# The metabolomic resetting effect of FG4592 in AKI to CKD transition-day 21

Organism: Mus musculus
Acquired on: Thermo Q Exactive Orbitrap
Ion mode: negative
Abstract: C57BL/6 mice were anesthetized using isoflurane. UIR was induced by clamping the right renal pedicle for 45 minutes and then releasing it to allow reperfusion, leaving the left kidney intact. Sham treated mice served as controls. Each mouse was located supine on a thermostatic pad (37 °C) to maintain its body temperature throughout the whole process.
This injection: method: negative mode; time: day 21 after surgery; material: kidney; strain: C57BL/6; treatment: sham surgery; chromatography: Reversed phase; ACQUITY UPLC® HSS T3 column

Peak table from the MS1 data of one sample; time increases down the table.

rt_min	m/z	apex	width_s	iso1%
10.26	405.944	2.6e4	6	-
10.26	132.065	2.4e4	15	-
10.26	291.990	2.2e4	9	-
10.27	115.919	2.9e5	13	-
10.27	386.971	2.0e5	9	20
10.27	267.116	3.3e4	3	-
10.27	305.179	2.6e4	26	-
10.29	151.039	2.6e5	6	-
10.29	288.044	2.3e5	7	14
10.29	154.946	1.7e5	8	-
10.29	226.145	2.7e4	4	-
10.29	176.046	2.6e4	18	-
10.29	146.081	2.6e4	32	-
10.30	324.021	4.0e5	5	-
10.30	172.957	2.7e5	11	-
10.30	326.018	1.4e5	6	-
10.30	400.999	1.1e5	7	26
10.30	252.161	9.1e4	5	-
10.30	171.831	7.0e4	5	-
10.30	275.097	6.8e4	6	-
10.30	218.963	5.2e4	10	-
10.30	369.968	5.0e4	8	-
10.30	404.981	4.8e4	7	-
10.30	173.957	3.2e4	12	-
10.30	96.959	3.2e4	7	-
10.30	152.045	3.2e4	14	-
10.30	198.077	2.8e4	84	-
10.30	269.140	2.8e4	5	-
10.30	414.958	2.5e4	5	-
10.30	538.267	2.2e4	3	-
10.31	351.218	1.8e5	8	23
10.31	289.042	1.7e5	8	-
10.31	167.836	1.1e5	8	-
10.31	327.015	9.0e4	5	-
10.31	371.007	6.5e4	7	-
10.31	387.195	3.4e4	3	-
10.31	373.004	2.8e4	7	-
10.31	113.988	2.5e4	19	-
10.31	169.833	1.0e5	8	-
10.31	353.234	6.3e4	8	-
10.31	414.214	5.7e4	7	-
10.32	383.212	3.4e4	5	-
10.32	377.086	3.3e4	27	-
10.32	241.144	3.0e4	11	-
10.32	197.045	2.8e4	21	-
10.32	208.054	2.6e4	29	-
10.32	157.061	2.2e4	17	-
10.33	393.157	1.6e5	3	20
10.33	383.128	9.2e4	3	-
10.34	498.291	1.2e5	4	25
10.34	281.144	6.1e4	6	-
10.34	410.146	3.9e4	4	-
10.34	180.102	2.8e4	8	-
10.35	125.899	4.5e4	10	-
10.35	197.118	3.7e4	7	-
10.36	148.043	3.1e5	144	-
10.36	252.074	2.4e4	2	-
10.37	116.034	2.6e5	312	-
10.37	131.034	2.6e5	120	-
10.37	179.034	4.1e4	11	-
10.37	189.030	2.5e4	16	-
10.37	104.952	2.5e4	9	-
10.38	164.926	2.9e4	11	-
10.38	177.055	2.3e4	6	-
10.39	614.261	5.5e4	4	-
10.39	270.172	4.8e4	4	-
10.40	514.285	1.4e5	4	32
10.40	301.122	1.0e5	9	19
10.40	598.248	5.9e4	4	69
10.40	168.029	2.7e4	51	-
10.40	195.077	2.7e4	10	-
10.41	438.217	2.9e4	8	-
10.41	134.024	2.3e4	10	-
10.42	240.161	6.5e4	4	-
10.42	201.149	5.6e4	21	-
10.42	183.102	4.8e4	17	-
10.42	464.127	2.3e4	13	-
10.42	247.098	2.3e4	7	-
10.43	223.028	1.4e5	4	-
10.43	133.013	1.2e5	2	-
10.43	241.039	7.2e4	3	-
10.43	213.113	5.5e4	8	-
10.43	152.001	3.2e4	9	-
10.43	152.071	2.7e4	27	-
10.43	148.905	2.4e4	3	-
10.44	315.161	5.9e4	11	-
10.44	394.227	5.8e4	3	-
10.44	378.196	3.4e4	4	-
10.44	364.181	3.3e4	3	-
10.45	186.076	3.8e4	41	-
10.45	154.025	2.4e4	30	-
10.45	381.196	2.3e4	4	-
10.46	264.125	5.4e4	6	-
10.46	220.082	2.2e4	13	-
10.46	208.054	2.2e4	18	-
10.46	135.970	3.4e5	144	-
10.46	397.227	1.1e5	4	16
10.46	273.044	4.7e4	3	-
10.46	139.039	2.8e4	37	-
10.46	141.054	2.7e4	10	-
10.46	118.021	2.4e4	5	-
10.46	145.069	2.2e4	7	-
10.47	174.076	2.3e4	10	-
10.47	313.099	2.2e4	7	-
10.48	303.084	3.1e4	32	-
10.48	164.045	2.6e4	3	-
10.49	387.979	2.7e4	13	-
10.49	212.092	2.2e4	14	-
10.50	124.039	3.6e5	24	-
10.50	255.067	1.0e5	3	-
10.50	125.899	4.1e4	8	-
10.50	651.260	2.4e4	3	-
10.50	291.990	2.3e4	13	-
10.51	242.176	2.8e4	7	-
10.51	213.025	2.7e4	28	-
10.52	132.899	2.2e5	43	-
10.52	129.974	7.3e4	48	-
10.52	283.062	5.0e4	3	-
10.52	138.027	3.4e4	135	-
10.52	88.011	2.4e4	4	-
10.53	293.177	2.7e4	9	-
10.53	176.046	2.4e4	21	-
10.53	155.034	2.3e4	25	-
10.54	252.161	8.1e4	6	-
10.54	280.983	7.2e4	4	-
10.54	344.980	6.9e4	5	-
10.54	406.227	4.9e4	4	-
10.54	125.899	4.1e4	4	-
10.54	251.096	3.4e4	4	-
10.54	285.135	3.1e4	4	-
10.56	403.190	6.1e4	4	-
10.56	267.161	3.6e4	44	-
10.56	250.018	2.7e4	14	-
10.56	157.061	2.4e4	8	-
10.56	136.998	3.5e5	21	-
10.56	327.076	4.4e4	5	-
10.56	167.931	2.3e4	10	-
10.58	228.160	3.1e4	4	-
10.58	247.134	2.7e4	32	-
10.58	184.097	2.5e4	23	-
10.58	132.055	2.4e4	20	-
10.58	146.081	2.4e4	6	-
10.58	188.035	2.3e4	18	-
10.58	239.165	2.3e4	7	-
10.58	132.037	2.2e4	4	-
10.58	335.058	2.2e4	2	-
10.58	362.077	2.5e4	3	-
10.59	360.186	7.2e4	4	-
10.59	283.104	2.6e4	30	-
10.59	124.039	3.6e5	20	-
10.60	582.253	5.5e4	6	61
10.60	96.958	3.0e4	5	-
10.60	309.208	3.0e4	56	-
10.60	189.030	2.9e4	17	-
10.62	387.978	2.5e4	8	-
10.63	239.096	1.6e5	4	-
10.63	211.133	4.5e4	19	-
10.63	210.084	4.1e4	5	-
10.64	294.064	3.3e5	5	9
10.64	267.044	1.0e5	5	-
10.64	497.138	1.0e5	5	35
10.64	441.161	6.5e4	3	-
10.64	197.807	4.1e4	5	-
10.64	383.212	3.6e4	3	-
10.64	125.899	3.1e4	4	-
10.65	277.073	1.6e5	5	-
10.65	383.051	7.3e4	5	-
10.65	309.011	4.5e4	4	-
10.65	195.810	3.5e4	4	-
10.65	349.004	3.4e4	2	-
10.65	269.041	3.2e4	3	-
10.65	148.905	3.1e4	8	-
10.65	163.003	2.3e4	14	-
10.66	230.122	4.9e4	4	-
10.66	134.888	3.2e4	22	-
10.66	150.040	2.8e4	11	-
10.67	325.202	3.2e4	21	-
10.67	135.970	3.8e5	3	-
10.67	329.234	1.8e5	21	20
10.67	94.979	6.1e4	23	-
10.67	144.029	2.4e4	4	-
10.68	598.248	8.3e4	3	52
10.68	141.066	3.7e4	8	-
10.68	391.214	2.8e4	3	-
10.68	208.082	2.2e4	10	-
10.68	397.227	4.7e4	10	-
10.69	150.000	5.9e4	13	-
10.69	218.963	2.7e4	3	-
10.69	313.931	2.5e4	24	-
10.69	241.144	2.3e4	3	-
10.69	269.088	2.3e4	23	-
10.70	136.998	3.3e5	7	-
10.70	251.096	1.0e5	4	-
10.70	285.135	3.6e4	5	-
10.70	180.029	3.4e4	81	-
10.70	188.092	2.7e4	32	-
10.71	135.893	4.6e5	2	-
10.71	235.954	6.7e4	43	-
10.71	125.899	5.7e4	11	-
10.71	275.097	1.1e5	6	-
10.71	210.070	2.6e4	25	-
10.71	194.914	2.4e4	7	-
10.71	242.052	2.4e4	5	-
10.72	144.915	2.7e4	26	-
10.72	280.983	2.5e4	5	-
10.72	350.861	2.5e4	16	-
10.72	149.989	2.2e4	5	-
10.73	102.955	6.1e4	66	-
10.73	94.028	2.9e4	11	-
10.74	393.156	6.7e4	3	-
10.75	122.023	4.7e5	7	-
10.75	152.045	2.9e4	17	-
10.75	167.931	2.2e4	10	-
10.75	135.893	4.7e5	3	-
10.75	159.978	2.7e4	5	-
10.75	150.018	2.3e4	16	-
10.76	169.015	3.6e4	36	-
10.76	153.066	3.0e4	33	-
10.78	233.085	3.9e5	4	11
10.78	136.998	3.9e5	5	-
10.78	371.208	1.5e5	4	24
10.78	597.240	6.4e4	3	-
10.78	208.097	2.9e4	37	-
10.78	159.076	2.4e4	4	-
10.78	377.234	2.3e4	7	-
10.78	192.928	2.2e4	20	-
10.78	189.113	2.2e4	6	-
10.79	135.970	3.8e5	9	-
10.79	315.161	6.3e4	9	-
10.79	241.119	2.2e4	6	-
10.80	281.117	4.3e4	5	-
10.80	189.076	2.8e4	15	-
10.80	188.035	2.6e4	8	-
10.80	480.310	2.5e4	8	-
10.80	152.001	2.4e4	21	-
10.80	242.078	2.3e4	12	-
10.80	154.025	2.2e4	15	-
10.80	308.136	2.2e4	3	-
10.81	136.998	3.5e5	4	-
10.81	163.003	2.9e4	21	-
10.81	146.081	2.4e4	9	-
10.82	122.023	4.5e5	5	-
10.82	137.966	2.4e4	19	-
10.83	375.182	3.6e4	3	-
10.83	619.261	2.4e4	5	-
10.83	123.055	2.3e4	11	-
10.83	82.953	2.2e4	3	-
10.84	411.159	2.3e5	3	20
10.84	438.178	1.4e5	3	21
10.84	475.107	5.0e4	2	-
10.84	248.961	4.0e4	18	-
10.84	88.011	2.9e4	16	-
10.84	100.039	2.9e4	38	-
10.84	269.087	2.5e4	3	-
10.84	184.915	2.3e4	5	-
10.84	395.061	2.3e4	9	-
10.85	166.043	3.3e4	21	-
10.85	104.952	2.6e4	5	-
10.85	220.082	2.2e4	6	-
10.86	211.082	2.5e4	12	-
10.86	135.970	4.1e5	3	-
10.86	121.028	3.3e5	46	-
10.86	134.888	2.8e4	3	-
10.86	241.144	2.4e4	17	-
10.86	124.050	2.4e4	11	-
10.86	288.954	2.4e4	14	-
10.86	190.050	2.4e4	9	-
10.86	174.886	2.4e4	7	-
10.87	125.899	5.6e4	5	-
10.87	173.045	5.2e4	40	-
10.87	341.074	2.6e4	25	-
10.88	159.055	2.4e4	47	-
10.89	221.086	8.0e4	4	-
10.89	301.121	4.3e4	9	-
10.89	351.218	3.4e4	23	-
10.89	116.024	2.4e4	22	-
10.89	350.861	2.4e4	11	-
10.90	122.023	4.5e5	6	-
10.90	259.192	5.1e4	8	-
10.90	438.217	2.6e4	3	-
10.90	183.102	2.6e4	13	-
10.90	157.061	2.5e4	9	-
10.90	196.061	2.5e4	53	-
10.90	156.102	2.2e4	3	-
10.90	197.045	2.2e4	5	-
10.91	343.995	2.9e4	27	-
10.91	325.203	2.3e4	12	-
10.91	99.044	2.3e4	11	-
10.91	404.105	3.0e4	24	-
10.91	242.176	2.5e4	5	-
10.92	87.007	4.1e5	27	-
10.92	150.000	3.5e4	8	-
10.92	253.145	2.5e4	17	-
10.92	127.075	2.3e4	16	-
10.93	115.919	3.9e5	39	-
10.93	136.998	3.7e5	6	-
10.93	213.149	7.5e4	14	-
10.93	309.172	2.4e4	7	-
10.94	125.899	4.5e4	5	-
10.94	197.118	2.3e4	4	-
10.94	148.039	2.3e4	32	-
10.95	124.039	3.4e5	4	-
10.95	229.144	2.8e4	23	-
10.95	275.097	2.2e4	4	-
10.96	122.023	4.4e5	2	-
10.96	335.060	9.2e4	4	-
10.96	132.029	2.5e4	19	-
10.96	114.935	3.9e4	35	-
10.96	152.045	3.4e4	17	-
10.96	362.201	2.6e4	3	-
10.97	115.002	6.4e4	299	-
10.97	324.022	3.3e4	14	-
10.97	182.093	2.6e4	35	-
10.98	124.039	3.3e5	2	-
10.98	383.212	1.7e5	4	20
10.98	272.187	4.0e4	3	-
10.98	158.060	3.0e4	4	-
10.99	353.201	7.5e4	4	-
10.99	173.828	2.5e4	10	-
10.99	125.899	5.1e4	8	-
10.99	438.217	2.8e4	4	-
10.99	621.251	2.7e4	2	-
11.00	209.118	4.4e4	10	-
11.00	148.905	3.6e4	40	-
11.00	437.108	3.3e4	11	-
11.00	273.135	3.1e4	4	-
11.00	232.924	2.7e4	7	-
11.00	285.208	2.6e4	22	-
11.01	123.055	2.5e4	9	-
11.01	145.998	2.5e4	15	-
11.03	242.078	2.9e4	9	-
11.03	122.023	4.5e5	7	-
11.03	278.140	4.0e4	6	-
11.03	112.039	3.9e4	106	-
11.03	134.888	3.5e4	6	-
11.03	220.054	2.2e4	8	-
11.04	115.919	4.0e5	2	5
11.04	142.923	1.8e5	17	-
11.04	223.101	1.1e5	4	-
11.04	274.881	3.1e4	5	-
11.04	613.253	2.7e4	3	-
11.05	124.039	3.3e5	5	-
11.06	592.248	7.9e4	4	55
11.06	198.113	2.6e4	16	-
11.06	218.963	2.2e4	6	-
11.06	316.948	2.2e4	5	-
11.07	136.998	3.7e5	8	-
11.07	135.970	3.6e5	7	-
11.07	143.053	4.0e4	70	-
11.07	189.041	3.1e4	45	-
11.08	126.055	2.6e4	22	-
11.08	199.036	2.6e4	33	-
11.08	253.145	2.3e4	12	-
11.08	118.028	2.5e4	21	-
11.08	176.011	2.4e4	3	-
11.08	130.038	2.3e4	10	-
11.10	207.102	5.6e4	6	-
11.10	180.059	3.1e4	38	-
11.10	82.953	2.4e4	4	-
11.10	299.099	4.8e4	114	-
11.10	213.088	3.1e4	43	-
11.10	83.024	3.0e4	48	-
11.10	116.024	2.7e4	5	-
11.10	197.118	2.2e4	3	-
11.11	125.899	5.5e4	8	-
11.11	420.244	4.7e4	4	-
11.11	350.201	2.8e4	4	-
11.11	189.113	2.2e4	7	-
11.11	255.059	2.2e4	6	-
11.12	124.039	3.4e5	3	-
11.12	351.041	3.3e4	17	-
11.12	175.060	3.2e4	12	-
11.12	199.804	2.8e4	3	-
11.12	116.932	2.4e4	5	-
11.12	175.050	2.4e4	7	-
11.13	109.028	3.8e4	67	-
11.13	302.089	3.3e4	5	-
11.13	275.060	2.8e4	3	-
11.13	377.086	2.8e4	15	-
11.13	247.134	2.2e4	2	-
11.14	324.022	2.5e4	5	-
11.14	383.212	1.2e5	3	18
11.14	154.013	3.0e4	17	-
11.14	188.056	2.6e4	12	-
11.14	164.046	2.3e4	5	-
11.15	134.888	3.5e4	8	-
11.15	195.810	3.3e4	7	-
11.15	188.035	2.6e4	22	-
11.15	194.066	2.2e4	23	-
11.16	166.993	3.4e4	16	-
11.16	404.105	3.1e4	3	-
11.16	149.988	2.8e4	3	-
11.16	194.915	2.6e4	14	-
11.16	220.082	2.5e4	9	-
11.16	208.082	2.5e4	9	-
11.16	220.054	2.2e4	4	-
11.17	124.039	3.3e5	5	-
11.17	387.979	2.8e4	11	-
11.17	151.889	2.7e4	28	-
11.17	123.055	2.3e4	6	-
